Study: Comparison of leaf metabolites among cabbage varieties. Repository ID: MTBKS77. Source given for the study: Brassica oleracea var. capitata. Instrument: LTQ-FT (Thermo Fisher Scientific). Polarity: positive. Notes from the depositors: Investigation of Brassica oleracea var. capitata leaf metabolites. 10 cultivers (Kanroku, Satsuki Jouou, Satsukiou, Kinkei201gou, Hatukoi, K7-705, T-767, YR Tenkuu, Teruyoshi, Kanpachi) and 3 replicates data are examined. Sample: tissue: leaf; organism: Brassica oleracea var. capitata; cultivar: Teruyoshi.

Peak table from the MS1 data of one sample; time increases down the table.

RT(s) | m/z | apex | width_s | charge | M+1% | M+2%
249 | 309.986 | 1.1e4 | 14 | - | - | -
249 | 611.301 | 7.4e3 | 16 | - | - | -
249 | 810.302 | 6.3e3 | 10 | - | - | -
249 | 1102.560 | 5.9e3 | 12 | - | - | -
249 | 1217.610 | 5.5e3 | 10 | - | - | -
249 | 1116.564 | 5.4e3 | 10 | - | - | -
249 | 1080.222 | 4.7e3 | 14 | - | - | -
249 | 1233.551 | 4.0e3 | 31 | - | - | -
249 | 1115.022 | 3.8e3 | 18 | - | - | -
249 | 812.405 | 3.1e3 | 25 | - | - | -
249 | 378.019 | 2.6e3 | 16 | - | - | -
259 | 1126.618 | 1.4e3 | 20 | - | - | -
260 | 267.951 | 2.2e4 | 9 | - | - | -
262 | 609.269 | 3.6e4 | 9 | - | - | -
264 | 235.174 | 4.0e3 | 22 | - | - | -
264 | 306.980 | 3.7e3 | 7 | - | - | -
264 | 821.390 | 3.3e3 | 24 | - | - | -
264 | 609.324 | 2.1e3 | 9 | - | - | -
266 | 1101.616 | 7.7e3 | 18 | 1 | 89 | -
266 | 236.180 | 3.2e3 | 26 | - | - | -
266 | 1122.550 | 1.8e3 | 13 | - | - | -
266 | 821.364 | 1.8e3 | 13 | - | - | -
268 | 237.187 | 2.0e3 | 13 | - | - | -
268 | 1140.584 | 1.9e3 | 9 | - | - | -
269 | 1337.877 | 4.0e3 | 99 | - | - | -
271 | 984.312 | 3.5e3 | 8 | - | - | -
273 | 610.240 | 2.5e3 | 14 | - | - | -
275 | 311.001 | 3.0e4 | 17 | - | - | -
275 | 1123.718 | 1.9e4 | 25 | - | - | -
281 | 1360.765 | 3.2e4 | 6 | 1 | 108 | -
281 | 1362.268 | 2.4e4 | 6 | - | - | -
281 | 380.032 | 2.1e4 | 42 | - | - | -
281 | 834.409 | 1.5e4 | 6 | 2 | 86 | -
281 | 821.909 | 1.4e4 | 20 | - | - | -
281 | 612.289 | 1.1e4 | 16 | - | - | -
281 | 1080.556 | 1.1e4 | 8 | - | - | -
281 | 1080.889 | 1.1e4 | 9 | - | - | -
281 | 313.992 | 1.1e4 | 9 | - | - | -
281 | 579.271 | 9.0e3 | 16 | - | - | -
281 | 1116.057 | 8.6e3 | 11 | - | - | -
281 | 609.221 | 8.3e3 | 13 | - | - | -
281 | 1123.533 | 8.0e3 | 19 | - | - | -
281 | 267.953 | 7.1e3 | 9 | - | - | -
281 | 1102.774 | 5.8e3 | 11 | - | - | -
281 | 1103.640 | 5.3e3 | 19 | - | - | -
281 | 308.977 | 5.0e3 | 12 | - | - | -
281 | 613.276 | 4.9e3 | 14 | - | - | -
281 | 223.532 | 4.5e3 | 19 | - | - | -
281 | 818.899 | 4.3e3 | 11 | - | - | -
281 | 829.893 | 4.1e3 | 14 | - | - | -
281 | 1218.612 | 3.9e3 | 24 | - | - | -
281 | 1119.653 | 3.2e3 | 10 | - | - | -
281 | 1114.520 | 3.2e3 | 14 | - | - | -
281 | 1217.468 | 3.2e3 | 89 | - | - | -
282 | 1101.616 | 7.8e3 | 23 | - | - | -
284 | 609.269 | 3.6e4 | 23 | - | - | -
284 | 308.997 | 4.6e3 | 22 | - | - | -
284 | 378.025 | 4.3e3 | 26 | - | - | -
284 | 1280.560 | 4.1e3 | 18 | - | - | -
284 | 1123.506 | 2.8e3 | 14 | - | - | -
285 | 1125.609 | 5.3e3 | 93 | - | - | -
287 | 1125.759 | 2.5e3 | 27 | - | - | -
291 | 1124.721 | 9.6e3 | 23 | - | - | -
295 | 312.000 | 2.4e3 | 19 | - | - | -
297 | 223.533 | 3.5e3 | 15 | - | - | -
297 | 1118.645 | 2.7e3 | 7 | - | - | -
298 | 236.184 | 2.6e4 | 15 | - | - | -
298 | 821.390 | 2.6e3 | 15 | - | - | -
300 | 1123.053 | 3.8e3 | 17 | - | - | -
300 | 810.301 | 2.8e3 | 8 | - | - | -
302 | 1123.716 | 1.6e4 | 24 | - | - | -
302 | 609.230 | 4.8e3 | 26 | - | - | -
302 | 610.240 | 3.7e3 | 60 | - | - | -
304 | 1101.633 | 8.2e3 | 24 | - | - | -
304 | 810.341 | 7.3e3 | 31 | 1 | 32 | -
310 | 377.041 | 1.0e4 | 23 | - | - | -
310 | 540.612 | 8.5e3 | 21 | - | - | -
310 | 376.046 | 1.6e3 | 24 | - | - | -
311 | 309.991 | 3.8e4 | 11 | 1 | 16 | 45
311 | 265.954 | 2.9e4 | 31 | - | - | -
311 | 834.908 | 2.0e4 | 7 | - | - | -
311 | 1495.757 | 1.6e4 | 9 | - | - | -
311 | 812.420 | 1.3e4 | 9 | - | - | -
311 | 269.947 | 1.2e4 | 7 | - | - | -
311 | 834.408 | 9.7e3 | 7 | - | - | -
311 | 819.416 | 9.6e3 | 7 | - | - | -
311 | 1080.222 | 8.6e3 | 11 | - | - | -
311 | 267.949 | 8.2e3 | 16 | - | - | -
311 | 812.401 | 7.2e3 | 11 | - | - | -
311 | 818.397 | 7.1e3 | 7 | - | - | -
311 | 818.367 | 6.4e3 | 7 | 2 | 83 | -
311 | 611.277 | 6.4e3 | 7 | - | - | -
311 | 313.992 | 6.1e3 | 19 | - | - | -
311 | 267.945 | 5.3e3 | 15 | - | - | -
311 | 821.391 | 5.2e3 | 5 | - | - | -
311 | 1233.546 | 5.1e3 | 24 | - | - | -
311 | 1123.506 | 4.9e3 | 16 | - | - | -
311 | 382.029 | 3.8e3 | 16 | - | - | -
311 | 1218.468 | 3.4e3 | 22 | - | - | -
311 | 1118.641 | 3.1e3 | 9 | - | - | -
313 | 986.309 | 2.7e3 | 24 | - | - | -
315 | 609.327 | 1.5e3 | 23 | - | - | -
317 | 1279.554 | 3.0e3 | 22 | - | - | -
317 | 381.035 | 3.0e3 | 18 | - | - | -
317 | 843.406 | 2.6e3 | 22 | - | - | -
317 | 821.891 | 2.2e3 | 42 | - | - | -
317 | 821.869 | 2.2e3 | 13 | - | - | -
317 | 379.032 | 1.5e3 | 10 | - | - | -
317 | 380.037 | 1.4e3 | 18 | - | - | -
319 | 1124.722 | 1.1e4 | 13 | - | - | -
319 | 984.313 | 3.3e3 | 16 | - | - | -
319 | 631.264 | 2.2e3 | 21 | - | - | -
319 | 235.185 | 1.9e3 | 11 | - | - | -
321 | 1124.537 | 3.6e3 | 7 | - | - | -
328 | 1103.640 | 2.1e3 | 22 | - | - | -
332 | 378.035 | 4.0e4 | 10 | - | - | -
334 | 607.240 | 1.8e3 | 23 | - | - | -
336 | 561.818 | 4.8e3 | 11 | - | - | -
336 | 309.007 | 2.9e3 | 18 | - | - | -
336 | 1142.658 | 2.1e3 | 24 | - | - | -
337 | 1360.761 | 2.4e4 | 16 | 2 | 128 | -
337 | 1114.553 | 2.1e4 | 16 | 2 | 124 | -
337 | 812.421 | 1.7e4 | 7 | - | - | -
337 | 819.416 | 1.7e4 | 8 | - | - | -
337 | 1101.632 | 1.1e4 | 31 | - | - | -
337 | 1080.552 | 1.0e4 | 16 | - | - | -
337 | 1101.618 | 9.6e3 | 21 | - | - | -
337 | 834.910 | 9.6e3 | 20 | - | - | -
337 | 309.002 | 9.1e3 | 17 | - | - | -
337 | 313.992 | 8.2e3 | 15 | - | - | -
337 | 1080.888 | 7.9e3 | 55 | - | - | -
337 | 1116.055 | 7.9e3 | 16 | - | - | -
337 | 308.997 | 7.2e3 | 10 | - | - | -
337 | 818.897 | 6.4e3 | 21 | - | - | -
337 | 307.989 | 6.0e3 | 10 | - | - | -
337 | 378.040 | 5.8e3 | 15 | - | - | -
337 | 611.263 | 5.2e3 | 17 | - | - | -
337 | 267.949 | 4.7e3 | 21 | - | - | -
337 | 608.275 | 3.2e3 | 81 | - | - | -
337 | 1103.623 | 3.1e3 | 36 | - | - | -
341 | 1126.046 | 4.8e3 | 35 | - | - | -
341 | 1280.558 | 3.1e3 | 19 | - | - | -
341 | 625.254 | 2.1e3 | 32 | - | - | -
343 | 609.207 | 1.3e3 | 11 | - | - | -
345 | 818.396 | 6.1e3 | 18 | - | - | -
345 | 608.266 | 5.0e3 | 52 | - | - | -
345 | 269.948 | 5.0e3 | 36 | - | - | -
345 | 821.893 | 3.8e3 | 21 | - | - | -
345 | 223.533 | 2.0e3 | 32 | - | - | -
347 | 818.414 | 4.0e4 | 7 | 2 | 72 | -
347 | 265.954 | 3.4e4 | 28 | - | - | -
347 | 810.436 | 2.8e4 | 18 | 2 | 88 | -
347 | 609.238 | 2.4e4 | 28 | - | - | -
347 | 540.612 | 2.2e4 | 7 | 3 | 62 | -
347 | 1362.265 | 1.9e4 | 18 | - | - | -
347 | 810.341 | 1.8e4 | 7 | 2 | 86 | -
347 | 810.454 | 1.5e4 | 16 | 2 | 84 | -
347 | 1115.556 | 1.5e4 | 16 | - | - | -
347 | 312.998 | 1.4e4 | 26 | - | - | -
347 | 811.902 | 1.2e4 | 16 | - | - | -
347 | 377.041 | 1.1e4 | 23 | - | - | -
347 | 307.989 | 8.3e3 | 10 | - | - | -
347 | 1102.637 | 7.1e3 | 29 | - | - | -
347 | 626.279 | 7.1e3 | 24 | - | - | -
347 | 309.986 | 5.2e3 | 23 | - | - | -
347 | 223.535 | 3.7e3 | 36 | - | - | -
347 | 1218.467 | 3.7e3 | 31 | - | - | -
347 | 1123.830 | 2.2e3 | 17 | - | - | -
352 | 236.184 | 2.6e4 | 8 | - | - | -
354 | 267.951 | 2.5e4 | 17 | - | - | -
354 | 308.004 | 2.4e4 | 8 | - | - | -
354 | 269.948 | 6.6e3 | 8 | - | - | -
354 | 1220.563 | 6.4e3 | 39 | - | - | -
354 | 1081.224 | 5.3e3 | 8 | - | - | -
354 | 1279.555 | 4.3e3 | 13 | - | - | -
354 | 1118.654 | 3.8e3 | 33 | - | - | -
354 | 819.916 | 3.6e3 | 11 | - | - | -
354 | 309.986 | 3.1e3 | 20 | - | - | -
354 | 236.187 | 2.8e3 | 17 | - | - | -
354 | 380.041 | 2.0e3 | 12 | - | - | -
360 | 1337.879 | 3.2e3 | 19 | - | - | -
365 | 309.004 | 2.7e4 | 10 | - | - | -
365 | 311.001 | 2.6e4 | 10 | - | - | -
365 | 312.998 | 1.0e4 | 12 | - | - | -
365 | 269.948 | 4.8e3 | 8 | - | - | -
370 | 378.046 | 3.6e4 | 9 | - | - | -
372 | 380.031 | 2.4e4 | 13 | - | - | -
373 | 377.040 | 2.9e4 | 12 | - | - | -
373 | 385.092 | 1.4e4 | 12 | - | - | -
374 | 343.122 | 1.6e4 | 13 | - | - | -
376 | 191.102 | 3.0e4 | 6 | - | - | -
376 | 379.037 | 2.2e4 | 16 | - | - | -
378 | 361.151 | 1.9e4 | 9 | - | - | -
378 | 595.220 | 1.7e4 | 7 | - | - | -
378 | 1103.699 | 1.5e4 | 12 | - | - | -
378 | 147.074 | 8.4e3 | 10 | - | - | -
380 | 147.076 | 3.0e4 | 17 | - | - | -
382 | 446.185 | 2.5e4 | 6 | - | - | -
383 | 381.070 | 3.9e4 | 19 | - | - | -
383 | 494.147 | 3.4e4 | 10 | - | - | -
